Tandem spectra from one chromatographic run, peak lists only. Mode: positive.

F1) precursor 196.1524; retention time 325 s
strong (>30%): 173.1375 191.1414 196.1539
medium (5-30%): 111.1190 137.0522 138.9476 167.0695 168.1021 172.9420 175.0168
weak (<5%): 173.0367

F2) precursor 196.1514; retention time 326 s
strong (>30%): 173.1354 174.1342 196.1499
medium (5-30%): 89.0563 95.0464 126.0952 155.1236 167.0643 174.9591 179.0882 184.0246 194.0420

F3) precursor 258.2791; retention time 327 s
strong (>30%): 258.2793
medium (5-30%): 83.0470 123.1153 199.0972 213.9914 217.0285 226.0471 232.9873 235.0903 241.2144
weak (<5%): 113.0859

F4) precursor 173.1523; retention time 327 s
strong (>30%): 131.9304 173.1525
medium (5-30%): 132.0013 149.9387 150.0154 167.9582

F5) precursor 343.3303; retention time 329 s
strong (>30%): 282.2768 283.2829 343.3334
medium (5-30%): 95.0831 155.0821 171.1118 215.9984 255.2313 257.9826 290.1132 326.3065 331.0946
weak (<5%): 121.0346 187.0228 233.9555 263.9432 269.9387 301.1775 307.2322 309.1116 319.0388 322.2713 325.2969

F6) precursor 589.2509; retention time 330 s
strong (>30%): 313.0069 331.0241 499.2110
medium (5-30%): 205.0179 256.8923 266.1147 287.0240 288.0389 290.1579 311.0088 312.0307 314.0083 327.2346 333.0407 334.0323 351.9695 365.1484 366.3130 410.8606 500.2186 501.2375 511.2033 513.2222 533.1642 535.0505 565.0136
weak (<5%): 339.3579

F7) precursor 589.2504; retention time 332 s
strong (>30%): 499.1986
medium (5-30%): 213.1523 228.1168 300.2325 303.8578 311.0344 313.0164 321.8750 331.0376 332.0208 333.2087 353.2585 382.8754 395.8907 418.2556 463.0090 492.8102 499.2472 500.2178 501.2067 502.2201 514.0571 522.7711 555.7496 558.5195 570.3507 571.2353 589.2474

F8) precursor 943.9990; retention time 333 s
strong (>30%): 943.9883
medium (5-30%): 388.1540 391.9471 442.9690 529.1400 546.0565 564.0350 593.1644 637.9127 639.9790 654.7319 687.0894 738.9973 743.9641 782.1190 800.0720 816.8934 823.2903 854.2294 863.6202 887.0396 902.4266 908.5646
weak (<5%): 327.2580 853.6432 899.9808

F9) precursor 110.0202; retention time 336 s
strong (>30%): 87.0009 99.0105 99.9449 110.0186
medium (5-30%): 98.9734

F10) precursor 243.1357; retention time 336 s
strong (>30%): 243.1337
medium (5-30%): 110.1017 183.1348 190.1305 236.9030
weak (<5%): 191.1750

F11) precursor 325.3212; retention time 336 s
strong (>30%): 325.3214
medium (5-30%): 95.0216 279.2351 281.2914 323.3089
weak (<5%): 217.1447 223.1067 239.2114 283.1566 293.2920 294.2071 298.2665 309.1665 323.1794

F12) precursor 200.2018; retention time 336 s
strong (>30%): 200.1999
medium (5-30%): 83.0880 114.9785 116.9719 141.0841 158.0010 176.0101 176.9752 178.9638 182.9674 183.9668

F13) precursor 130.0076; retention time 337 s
strong (>30%): 130.0095
medium (5-30%): 106.9875 116.9841 120.0284

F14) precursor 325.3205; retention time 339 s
strong (>30%): 325.3217
medium (5-30%): 95.0872 113.9704 167.9893 251.1966 267.9258 277.8476 279.0489 279.1578 302.8638
weak (<5%): 100.0026 195.1691 207.1399 296.9413 297.2524 308.1600

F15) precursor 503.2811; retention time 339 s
strong (>30%): 177.0877 207.0981 253.1395 283.1491
medium (5-30%): 115.0148 163.0718 173.9494 178.0903 193.0863 194.0905 203.0650 223.1312 237.2182 267.1048 269.1332 311.2184 313.1496 315.1774 357.1803 359.2086 360.2299 388.7008 400.2186 427.1725 440.1834 445.2194 455.2376 461.0852

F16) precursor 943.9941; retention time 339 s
strong (>30%): 943.9949
medium (5-30%): 343.1425 357.1399 362.8146 396.2736 466.0371 497.1475 517.2988 534.7300 604.8099 631.1682 631.9785 648.0488 687.2850 780.3628 818.9404 836.3672 883.8774 888.1321 890.8567 926.1462
weak (<5%): 697.2329

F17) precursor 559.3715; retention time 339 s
strong (>30%): 232.0964 345.1811 559.3771
medium (5-30%): 115.0729 161.0571 228.1198 261.0746 317.1680 318.0426 322.2432 356.0562 364.8065 400.2843 455.4753 456.7725 458.7384 475.5662 526.0784

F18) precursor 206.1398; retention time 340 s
strong (>30%): 206.1404
medium (5-30%): 166.9110 194.0990

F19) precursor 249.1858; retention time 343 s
strong (>30%): 161.0952 162.0992 176.1169 249.1876
medium (5-30%): 93.0676 115.9573 117.0916 118.0801 133.0650 134.0747 159.1139 162.8009 175.1098 184.9682 207.1252 208.0007

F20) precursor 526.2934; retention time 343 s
strong (>30%): 191.0837
medium (5-30%): 166.0732 190.1018 192.0869 255.1367 256.1188 269.0962 272.1636 273.1617 339.1027 347.0837 503.1043 507.0320 508.3142
weak (<5%): 158.9013 193.0934 201.1823 325.0381 382.7853 411.2849 445.2320 487.0414 504.1432 511.1715 524.2211

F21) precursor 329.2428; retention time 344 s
strong (>30%): 329.2458
medium (5-30%): 144.0461 174.0959 183.1193 187.1093 215.1083 229.1046 235.9237 303.9946 311.2342 311.9502 312.2373 327.0780
weak (<5%): 196.1073 259.7487 287.0778

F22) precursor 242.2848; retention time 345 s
strong (>30%): 242.2854
medium (5-30%): 207.1697

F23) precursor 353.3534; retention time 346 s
strong (>30%): 228.1225 263.2368 331.2130 353.3563
medium (5-30%): 131.0854 145.1213 149.1296 161.1284 169.9172 188.1311 212.1077 243.9949 281.2478 293.2056 307.2620 311.1241 330.1099 331.2950 334.2114 336.3391 337.2805 340.1273 347.1605 351.3087
weak (<5%): 341.1878

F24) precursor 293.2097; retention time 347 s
strong (>30%): 235.1663 257.2094 293.2096
medium (5-30%): 113.0692 166.8709 179.1080 184.1809 206.8032 212.8217 215.0758 237.9838 265.1393 268.9109 275.1993 275.2189 276.2154 276.2348 277.2117 277.2408
weak (<5%): 278.0121

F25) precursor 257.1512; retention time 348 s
strong (>30%): 257.1488
medium (5-30%): 110.1038 111.1147 154.9743 165.1622 167.1814 176.0962 250.9505

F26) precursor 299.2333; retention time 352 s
strong (>30%): 256.2288
medium (5-30%): 85.0999 88.0412 141.1387 196.8691 239.2315 249.3010 257.1423 257.2474 262.0971 274.9402 277.9105 279.2677 297.2599
weak (<5%): 259.0019

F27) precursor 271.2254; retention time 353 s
strong (>30%): 191.0846 271.2236
medium (5-30%): 95.0834 97.0570 97.0994 99.0786 137.0940 137.1247 151.1445 155.1005 179.1478 192.0926 197.1588 206.8470 217.1844 217.2119 225.2143 253.1793 253.2189 253.9581
weak (<5%): 182.1595 193.2067 235.9775

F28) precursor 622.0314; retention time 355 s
strong (>30%): 622.0316
medium (5-30%): 393.9749
weak (<5%): 101.0947 178.9917 196.9628 207.0691 237.1225 249.1968 281.2020 283.1565 309.9503 329.2723 329.9663 331.9604 333.9464 345.1377 420.9616 434.0040 441.0959 462.8449 476.0016 486.5182 506.7004 539.0605 539.9996 551.0884 583.3173 606.4590

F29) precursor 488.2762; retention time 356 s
strong (>30%): 177.0875 207.0973 253.1406 283.1504 285.1623 315.1794 359.2023
medium (5-30%): 97.1002 106.0022 163.0753 178.0832 191.1004 208.1017 210.1170 223.1311 237.1047 239.1227 254.1383 264.9315 269.1318 272.1498 284.1435 286.1645 301.1560 316.1859 377.2193 401.0800 407.1226

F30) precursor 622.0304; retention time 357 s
strong (>30%): 622.0374
medium (5-30%): 87.0829 156.9918 250.9191 267.9381 309.9487 329.9565 365.1317 367.1612 413.9822 457.9821 540.0107 544.6129 619.2352
weak (<5%): 186.9701 192.9521 253.1412 287.9270 331.9466 345.1178 350.0230 353.9587 393.1603 393.9731 413.1786 455.9866 558.0177 587.1136

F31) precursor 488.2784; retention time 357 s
strong (>30%): 177.0904 207.1007 238.1099 283.1501 285.1678 359.2096
medium (5-30%): 129.0903 178.0911 208.1008 218.9628 237.1119 239.1212 253.1423 253.2209 259.0617 269.1276 286.0561 367.1459 371.1523 392.8239 403.2301 405.1821 417.2582 426.1410 444.1280 445.2076 455.0623 470.0169

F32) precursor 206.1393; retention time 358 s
strong (>30%): 124.0793 163.1026 206.1413
medium (5-30%): 76.0741 100.0247 165.1150 179.0104 186.9513 188.1325

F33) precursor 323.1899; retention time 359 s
strong (>30%): 136.9914 154.9984 195.1331 282.3127 321.2357
medium (5-30%): 85.1014 127.1498 137.9882 169.1913 185.0223 244.0694 262.0611 307.2084 309.1766

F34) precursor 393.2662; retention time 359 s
strong (>30%): 120.9939 127.0375 177.0878 190.0036 207.0648 244.0470 265.2600 283.1521 284.0642 284.1493 289.1812 308.1391 311.1010 329.1909 338.2670 340.1950 347.1711 348.9874 351.1454 352.0661 354.1379 354.2255 359.2672 371.1870 375.2526
medium (5-30%): 207.0991 309.1556 391.3308

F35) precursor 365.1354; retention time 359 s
strong (>30%): 365.1343
medium (5-30%): 125.0171 249.2073 269.0967 291.9004 305.2469 324.1922 343.2549 363.2318 363.2534

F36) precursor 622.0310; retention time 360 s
strong (>30%): 622.0278
medium (5-30%): 375.9538 477.9905 539.9981 558.0035 611.0590
weak (<5%): 117.0912 213.9577 247.9039 267.9417 285.0866 285.2422 311.9473 320.0292 331.9431 352.9364 357.1426 373.9730 428.3658 430.8306 452.2247 455.9848 502.7630 552.2953 559.9861 604.4417 619.3255 620.4277

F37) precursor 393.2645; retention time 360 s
strong (>30%): 80.9458 127.1106 139.0418 146.0275 167.0358 173.9567 177.0906 181.1111 265.1520 283.1451 284.1579 293.1758 311.1600 314.1744 314.8982 327.2265 356.2309 358.2184 373.2079 377.2251 391.2392
medium (5-30%): 117.0345 120.9930 231.1084 335.1570 359.2110 388.7470

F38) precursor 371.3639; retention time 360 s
strong (>30%): 283.2615 310.3092 311.3181 353.2664 371.3671
medium (5-30%): 80.9446 110.1011 121.0998 137.0941 221.1519 250.9729 251.2309 253.2196 261.2217 267.1080 268.2443 280.2357 281.2309 287.0808 307.2383 310.3553 352.8227 353.2295 354.2715 354.3503 355.2826 369.2775
weak (<5%): 295.1944

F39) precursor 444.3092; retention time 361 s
strong (>30%): 399.2507
medium (5-30%): 101.0949 199.0713 299.1639 400.2560
weak (<5%): 98.9847 145.1238 401.2635

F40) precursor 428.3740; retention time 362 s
strong (>30%): 309.2777 428.3780
medium (5-30%): 115.0982 167.0592 295.1623 310.2823 399.2543
weak (<5%): 117.0962 177.0880 200.9209 246.0081 265.2520 268.8900 302.0108 302.0585 308.2572 311.2913 313.1866 317.2120 364.1350 375.2842 389.2541 408.4090 426.2652

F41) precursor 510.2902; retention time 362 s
strong (>30%): 177.0888 207.0966 283.1592 359.2022
medium (5-30%): 111.0655 193.1186 207.1392 208.1013 237.1122 239.1759 253.1454 279.1161 281.0511 284.1643 292.0208 299.1361 329.2908 337.0635 338.0758 360.2269 441.2340 448.3026 462.2039 469.1483 473.0648 479.3803 486.2766 493.0675

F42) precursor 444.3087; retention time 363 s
strong (>30%): 399.2504
medium (5-30%): 101.0960 199.0693 299.1594 400.2530
weak (<5%): 225.0956

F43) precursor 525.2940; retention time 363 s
strong (>30%): 177.0877 207.0971 253.1427 283.1522 359.2076
medium (5-30%): 124.0847 126.0993 164.0663 171.9355 178.0952 208.0890 237.1035 254.1462 283.1166 284.1565 293.2132 296.1913 299.1570 301.1530 331.0038 342.1680 360.2111 400.2271 434.1118 466.5268 483.5037 509.3580 522.2667

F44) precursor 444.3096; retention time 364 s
strong (>30%): 399.2496
medium (5-30%): 145.1199 186.0539 192.9425 199.0714 204.1169 251.2015 299.1581 365.3020 383.2051 385.1652 390.1995 400.2576 400.9832 401.2688 414.2126 421.8460 429.1761 436.2636 442.3672

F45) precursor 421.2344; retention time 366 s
strong (>30%): 99.9860 133.0879 177.0894 184.0738 200.9938 221.0476 251.2341 295.1164 309.1533 321.1476 346.2670 367.2298 369.1900 387.1965 403.7930 414.1496 414.2046
medium (5-30%): 83.0853

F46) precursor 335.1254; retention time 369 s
strong (>30%): 335.1219
medium (5-30%): 131.0210 183.0278 203.1013 212.0245 235.8783 248.2509 256.1801 261.2219 269.8631 277.1779 293.0028 295.1913 333.1642 333.2050
weak (<5%): 319.2527

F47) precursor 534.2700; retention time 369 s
strong (>30%): 366.0751 534.2686
medium (5-30%): 115.0736 163.0737 180.0538 187.0203 189.1234 253.1399 256.1169 263.2378 301.1295 367.0803 389.2628 439.1215 444.1245 517.0354 531.3306
weak (<5%): 121.1026 267.0323 283.0445 302.8813 368.0668 381.2872 483.0854 491.3232

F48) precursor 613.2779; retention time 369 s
strong (>30%): 301.1367 335.1226
medium (5-30%): 103.0754 177.0837 195.0986 277.1510 297.0737 300.2242 302.1521 313.2103 331.2182 334.2359 335.1681 335.2303 335.2567 336.1302 337.2038 337.2378 338.2303 407.8562 462.1002 484.9947 512.8569 516.2145 551.1894 596.0565 610.8644
weak (<5%): 458.1669

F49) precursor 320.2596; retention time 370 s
strong (>30%): 199.1290 260.0753 281.0768 305.1893 318.2188
medium (5-30%): 302.6682

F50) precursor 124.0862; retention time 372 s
strong (>30%): 124.0850
medium (5-30%): 81.0685
weak (<5%): 82.0508

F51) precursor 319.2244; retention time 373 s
strong (>30%): 319.2205
medium (5-30%): 206.9396 221.1338 227.2084 239.1667 257.1411 275.1552 278.1511
weak (<5%): 115.0761 314.8433

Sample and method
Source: Homo sapiens
Acquired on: maXis
Clinical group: healthy, caries free
Extract: methanol-water (4:1)
Dentition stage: Mixed
Material: saliva
Method: C18 reverse phase, ESI positive, maXis
Dataset: Children Saliva
MassIVE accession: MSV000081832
